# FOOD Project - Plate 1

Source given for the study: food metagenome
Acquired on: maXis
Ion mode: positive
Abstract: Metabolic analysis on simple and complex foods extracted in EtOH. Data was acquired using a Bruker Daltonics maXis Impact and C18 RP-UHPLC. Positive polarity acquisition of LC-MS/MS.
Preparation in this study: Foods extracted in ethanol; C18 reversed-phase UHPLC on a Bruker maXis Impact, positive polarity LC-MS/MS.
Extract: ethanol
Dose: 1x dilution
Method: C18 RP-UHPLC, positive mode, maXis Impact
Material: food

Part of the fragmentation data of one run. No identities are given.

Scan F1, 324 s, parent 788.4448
```
70.067; 0.09
86.098; 0.08
166.085; 0.11
199.105; 0.19
217.132; 0.11
227.101; 1.00
228.102; 0.13
245.124; 0.12
265.153; 0.21
326.167; 0.42
327.171; 0.10
421.263; 0.11
469.792; 0.10
470.294; 0.08
471.224; 0.09
491.244; 0.62
492.246; 0.13
542.251; 0.12
671.416; 0.09
742.495; 0.11
770.484; 0.24
771.487; 0.12
```

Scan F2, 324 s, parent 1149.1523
```
86.096; 0.13
183.147; 0.16
211.142; 0.14
231.167; 0.12
258.108; 0.12
292.127; 0.11
303.168; 0.79
304.171; 0.14
405.210; 0.10
416.252; 1.00
417.253; 0.28
421.167; 0.31
441.302; 0.32
579.313; 0.45
580.314; 0.10
707.370; 0.17
730.943; 0.11
742.446; 0.10
836.409; 0.41
837.411; 0.18
898.546; 0.11
1094.663; 0.13
```

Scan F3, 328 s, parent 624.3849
```
477.986; 0.04
540.000; 0.11
558.012; 0.04
622.023; 1.00
```

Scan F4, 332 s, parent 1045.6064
```
70.066; 0.18
86.097; 0.16
101.072; 0.15
120.081; 0.20
136.075; 0.29
169.133; 0.32
183.147; 0.20
197.128; 0.21
211.142; 0.29
258.107; 0.28
292.126; 0.32
324.225; 0.29
421.169; 0.23
534.251; 0.19
672.411; 0.20
672.912; 0.17
721.947; 0.15
932.023; 0.15
988.565; 0.24
989.068; 0.20
989.574; 0.16
1045.606; 1.00
```

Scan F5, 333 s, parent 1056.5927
```
70.066; 0.11
86.097; 0.09
120.081; 0.21
136.075; 0.13
183.146; 0.12
187.144; 0.09
197.127; 0.12
211.135; 0.09
217.134; 0.09
226.155; 0.09
231.169; 0.11
292.128; 0.13
323.168; 0.10
324.224; 0.09
405.206; 0.11
421.171; 0.14
989.574; 0.10
1045.105; 0.25
1045.609; 0.36
1046.106; 0.23
1046.605; 0.12
1056.600; 1.00
```

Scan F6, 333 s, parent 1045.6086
```
86.097; 0.16
120.080; 0.16
136.076; 0.25
169.132; 0.31
183.149; 0.37
197.127; 0.26
211.143; 0.19
213.159; 0.15
226.154; 0.16
258.108; 0.36
292.127; 0.27
323.169; 0.16
324.226; 0.29
326.168; 0.16
421.169; 0.26
672.404; 0.16
721.942; 0.16
778.484; 0.19
932.524; 0.16
988.573; 0.20
989.070; 0.27
1045.612; 1.00
```

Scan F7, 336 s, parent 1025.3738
```
70.067; 0.52
86.097; 0.51
120.080; 0.68
136.075; 0.42
169.132; 0.38
183.149; 0.67
185.091; 0.55
197.126; 0.34
211.143; 0.41
217.131; 0.66
226.117; 0.31
226.153; 0.51
231.169; 0.55
233.094; 1.00
245.127; 0.55
261.090; 0.41
278.149; 0.35
296.160; 0.34
298.176; 0.44
323.169; 0.58
441.303; 0.38
479.753; 0.34
```

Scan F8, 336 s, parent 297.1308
```
79.054; 0.05
105.070; 0.13
133.041; 0.07
133.065; 1.00
134.066; 0.16
151.072; 0.05
```

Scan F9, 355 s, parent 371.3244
```
268.222; 0.08
268.263; 1.00
269.265; 0.22
276.480; 0.05
297.487; 0.10
```

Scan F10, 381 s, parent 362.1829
```
136.076; 0.14
144.997; 0.12
149.049; 0.13
154.001; 0.13
167.057; 0.12
172.974; 0.17
185.011; 0.14
185.048; 0.24
190.986; 0.34
203.058; 0.61
211.028; 0.13
221.068; 0.88
229.037; 0.31
247.047; 1.00
257.068; 0.25
265.057; 0.37
275.077; 0.20
283.047; 0.42
301.057; 0.56
303.110; 0.45
327.040; 0.11
357.119; 0.14
```

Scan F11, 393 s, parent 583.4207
```
293.175; 0.05
311.188; 0.50
312.189; 0.10
329.197; 1.00
330.201; 0.21
347.208; 0.84
348.211; 0.17
349.214; 0.03
583.420; 0.23
```

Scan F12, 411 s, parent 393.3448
```
260.063; 0.05
307.308; 0.16
308.316; 0.09
333.151; 0.04
335.162; 0.06
353.173; 0.07
379.313; 0.04
391.333; 0.06
393.344; 1.00
```

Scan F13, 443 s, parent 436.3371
```
154.082; 0.04
323.253; 0.12
433.374; 0.13
436.336; 1.00
```

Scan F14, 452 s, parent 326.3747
```
186.221; 0.17
326.376; 1.00
```

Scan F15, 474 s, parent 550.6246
```
298.343; 0.04
550.625; 1.00
```

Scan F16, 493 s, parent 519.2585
```
251.040; 0.03
307.107; 0.05
363.168; 0.12
364.173; 0.04
519.256; 1.00
```

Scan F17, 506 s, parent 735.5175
```
184.073; 0.17
735.518; 1.00
```

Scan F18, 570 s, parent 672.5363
```
184.073; 1.00
185.076; 0.05
236.236; 0.15
264.268; 0.19
265.272; 0.04
492.477; 0.05
```

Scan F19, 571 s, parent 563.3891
```
99.081; 0.05
127.113; 0.03
184.073; 0.03
243.160; 0.09
265.177; 0.06
271.188; 0.15
293.208; 0.14
294.212; 0.04
321.238; 0.11
355.289; 0.03
419.276; 0.07
437.359; 0.03
447.307; 0.07
449.309; 0.03
453.353; 0.03
475.337; 0.14
476.340; 0.06
477.351; 0.04
560.517; 0.04
561.381; 0.05
563.389; 1.00
```

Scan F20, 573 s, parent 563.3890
```
99.080; 0.01
135.004; 0.02
155.144; 0.02
243.158; 0.09
265.180; 0.01
271.188; 0.05
293.207; 0.03
321.239; 0.22
322.245; 0.05
327.252; 0.02
355.278; 0.02
391.242; 0.02
425.326; 0.02
447.306; 0.09
448.307; 0.03
451.335; 0.02
453.357; 0.04
475.339; 0.16
476.342; 0.04
503.362; 0.01
561.387; 0.02
563.389; 1.00
```

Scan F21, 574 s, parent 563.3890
```
141.130; 0.03
155.146; 0.02
243.158; 0.10
244.165; 0.02
265.179; 0.03
271.192; 0.04
293.206; 0.05
299.216; 0.03
321.239; 0.24
322.242; 0.04
419.274; 0.02
425.324; 0.02
447.309; 0.16
448.305; 0.04
451.332; 0.04
453.358; 0.03
454.360; 0.02
475.337; 0.21
476.338; 0.04
560.516; 0.02
561.384; 0.04
563.389; 1.00
```

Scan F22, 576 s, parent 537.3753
```
85.101; 0.04
95.087; 0.05
127.112; 0.11
155.069; 0.19
155.144; 0.26
237.149; 0.05
243.158; 0.17
265.173; 0.04
271.162; 0.04
271.191; 0.22
282.282; 0.08
285.243; 0.05
299.219; 0.06
337.192; 0.06
365.233; 0.09
383.314; 0.37
384.317; 0.19
405.297; 0.26
406.299; 0.05
535.358; 0.11
537.376; 1.00
```

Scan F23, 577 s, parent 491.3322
```
127.112; 0.05
135.118; 0.10
136.119; 0.05
155.143; 0.09
271.191; 0.08
297.207; 0.14
299.223; 0.17
300.223; 0.06
319.189; 0.07
321.202; 0.08
381.301; 0.34
382.302; 0.11
403.276; 0.07
404.282; 0.04
491.333; 1.00
```

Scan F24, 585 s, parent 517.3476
```
81.072; 0.08
215.127; 0.34
216.131; 0.09
237.110; 0.15
303.226; 0.07
407.314; 0.51
408.317; 0.12
409.323; 0.07
429.295; 0.15
515.531; 0.06
517.348; 1.00
```

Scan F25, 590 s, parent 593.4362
```
155.144; 0.04
271.196; 0.02
293.167; 0.02
293.205; 0.02
295.225; 0.07
299.221; 0.14
300.223; 0.05
311.258; 0.04
321.201; 0.03
399.306; 0.03
421.291; 0.06
422.295; 0.02
449.321; 0.02
477.356; 0.03
479.331; 0.02
480.337; 0.02
505.383; 0.08
506.386; 0.03
590.410; 0.06
591.349; 0.02
591.419; 0.14
593.437; 1.00
```

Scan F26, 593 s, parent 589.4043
```
99.082; 0.06
155.142; 0.06
263.161; 0.04
271.190; 0.11
293.208; 0.16
299.221; 0.29
300.227; 0.04
321.204; 0.03
321.239; 0.08
327.253; 0.07
381.302; 0.05
419.274; 0.06
437.366; 0.05
447.305; 0.05
453.360; 0.10
465.396; 0.06
475.340; 0.15
476.342; 0.04
503.366; 0.06
587.546; 1.00
589.404; 0.14
```

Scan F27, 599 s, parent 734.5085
```
71.083; 0.03
85.101; 0.03
109.106; 0.04
127.114; 0.11
155.143; 0.19
156.149; 0.04
183.176; 0.10
229.185; 0.03
237.019; 0.05
243.161; 0.04
271.190; 0.51
272.195; 0.07
299.220; 0.88
300.224; 0.14
327.252; 0.36
328.254; 0.09
383.315; 1.00
384.319; 0.22
391.165; 0.05
419.191; 0.03
474.926; 0.04
597.494; 0.04
```

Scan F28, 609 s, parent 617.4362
```
289.946; 0.07
291.190; 0.11
299.221; 0.11
319.225; 0.12
327.254; 0.05
329.957; 0.04
331.955; 0.12
351.958; 0.07
353.951; 0.04
393.970; 0.14
413.976; 0.11
415.969; 0.14
445.289; 0.05
455.987; 0.18
457.982; 0.06
475.989; 0.19
477.986; 0.35
529.383; 0.07
540.004; 1.00
558.016; 0.31
615.419; 0.07
617.435; 0.84
```

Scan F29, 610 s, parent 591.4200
```
80.949; 0.07
81.071; 0.05
209.115; 0.07
265.253; 0.05
293.210; 0.06
309.167; 0.09
437.363; 0.11
438.368; 0.05
459.355; 0.05
503.365; 0.10
531.400; 0.13
588.552; 0.06
589.422; 0.10
591.423; 1.00
```

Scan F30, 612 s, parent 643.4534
```
137.134; 0.03
155.141; 0.05
261.227; 0.05
317.208; 0.21
318.219; 0.04
319.224; 0.10
327.253; 0.18
328.256; 0.04
383.315; 0.03
471.309; 0.04
505.384; 0.04
507.363; 0.15
508.368; 0.05
527.362; 0.05
641.332; 0.03
641.436; 0.05
643.453; 1.00
```

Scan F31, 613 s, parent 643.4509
```
291.192; 0.06
317.209; 0.27
318.201; 0.06
319.225; 0.09
327.248; 0.09
471.307; 0.09
507.362; 0.15
508.372; 0.09
527.363; 0.09
555.395; 0.05
641.444; 0.07
643.450; 1.00
```

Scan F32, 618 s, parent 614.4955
```
95.086; 0.10
99.081; 0.15
127.112; 0.08
155.145; 0.23
299.221; 1.00
299.257; 0.08
300.227; 0.16
321.239; 0.19
327.251; 0.37
355.283; 0.09
409.331; 0.13
425.324; 0.29
437.358; 0.09
447.310; 0.13
453.354; 0.15
465.394; 0.10
481.389; 0.19
493.422; 0.10
503.369; 0.12
509.417; 0.28
510.422; 0.08
531.398; 0.17
```

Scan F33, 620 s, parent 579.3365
```
80.949; 0.40
82.946; 0.09
327.250; 0.13
349.231; 0.10
355.277; 0.12
377.266; 0.06
461.355; 0.05
521.380; 1.00
522.378; 0.27
523.391; 0.05
577.404; 0.09
```

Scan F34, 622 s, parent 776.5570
```
99.083; 0.10
127.113; 0.14
155.145; 0.22
183.173; 0.07
299.221; 0.39
300.224; 0.06
327.251; 0.85
328.258; 0.22
355.282; 0.39
356.288; 0.06
383.314; 1.00
384.319; 0.16
385.316; 0.04
391.173; 0.04
```

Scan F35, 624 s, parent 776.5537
```
71.048; 0.06
85.101; 0.04
95.086; 0.09
137.132; 0.05
155.143; 0.16
183.174; 0.14
271.191; 0.29
272.192; 0.07
299.221; 0.89
300.226; 0.16
301.228; 0.04
327.252; 0.83
328.257; 0.10
355.283; 0.17
356.292; 0.04
383.315; 0.05
384.316; 0.05
411.347; 1.00
412.349; 0.28
```

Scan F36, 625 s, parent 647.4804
```
319.223; 0.20
327.252; 0.08
445.295; 0.06
473.317; 0.05
501.352; 0.05
557.431; 0.05
645.469; 1.00
647.483; 0.39
```

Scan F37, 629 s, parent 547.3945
```
95.089; 0.05
243.158; 0.19
265.141; 0.07
298.343; 0.08
409.332; 0.14
437.361; 0.15
438.359; 0.05
494.003; 0.05
545.400; 0.13
547.393; 1.00
```

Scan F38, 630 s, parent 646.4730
```
97.102; 0.09
279.233; 0.09
291.189; 0.13
319.223; 0.62
327.253; 0.20
328.255; 0.10
355.280; 0.12
445.289; 0.14
446.293; 0.11
447.307; 0.13
475.336; 0.11
557.408; 0.24
558.420; 0.08
559.431; 0.11
646.469; 1.00
```

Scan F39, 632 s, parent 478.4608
```
97.102; 0.03
113.098; 0.07
226.252; 0.33
227.254; 0.08
252.268; 0.13
254.286; 0.05
268.263; 1.00
269.267; 0.18
270.278; 0.06
280.264; 0.05
462.466; 0.78
463.418; 0.03
463.468; 0.23
464.468; 0.04
478.460; 0.59
```

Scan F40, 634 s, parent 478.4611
```
95.087; 0.03
224.236; 0.04
242.248; 0.03
254.284; 0.17
255.287; 0.03
268.263; 1.00
269.267; 0.13
270.276; 0.06
280.263; 0.05
462.467; 0.27
463.467; 0.08
478.461; 0.43
```

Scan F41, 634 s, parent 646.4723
```
237.147; 0.06
291.192; 0.29
292.200; 0.08
319.227; 0.13
327.254; 0.09
355.286; 0.09
356.288; 0.09
409.328; 0.04
417.259; 0.13
445.292; 0.06
529.386; 0.06
557.417; 0.13
558.416; 0.06
643.453; 0.06
644.480; 0.05
646.471; 1.00
```

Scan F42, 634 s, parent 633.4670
```
80.949; 0.05
251.163; 0.06
279.187; 0.06
545.416; 0.09
573.410; 0.32
574.412; 0.09
631.483; 0.21
633.470; 1.00
```

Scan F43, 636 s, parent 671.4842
```
291.191; 0.05
317.208; 0.10
319.223; 0.12
355.283; 0.15
555.414; 0.06
585.443; 0.06
671.483; 1.00
```

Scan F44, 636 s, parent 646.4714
```
123.117; 0.14
209.116; 0.10
263.162; 0.22
291.191; 0.25
292.198; 0.13
293.207; 0.15
319.225; 0.13
356.287; 0.10
389.236; 0.10
473.315; 0.23
475.351; 0.11
646.470; 1.00
```

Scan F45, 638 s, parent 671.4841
```
215.179; 0.04
261.222; 0.04
317.207; 0.12
318.208; 0.04
319.226; 0.08
355.284; 0.16
356.282; 0.04
445.285; 0.05
499.336; 0.04
583.426; 0.04
585.440; 0.06
671.483; 1.00
```

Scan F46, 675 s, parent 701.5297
```
293.210; 0.04
319.221; 0.05
321.235; 0.04
419.276; 0.04
530.392; 0.03
613.474; 0.07
699.513; 0.15
701.531; 1.00
```

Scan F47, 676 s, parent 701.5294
```
293.206; 0.08
319.220; 0.08
321.238; 0.06
409.335; 0.04
419.272; 0.03
529.381; 0.02
577.442; 0.04
591.389; 0.03
614.478; 0.03
699.515; 0.07
701.530; 1.00
```
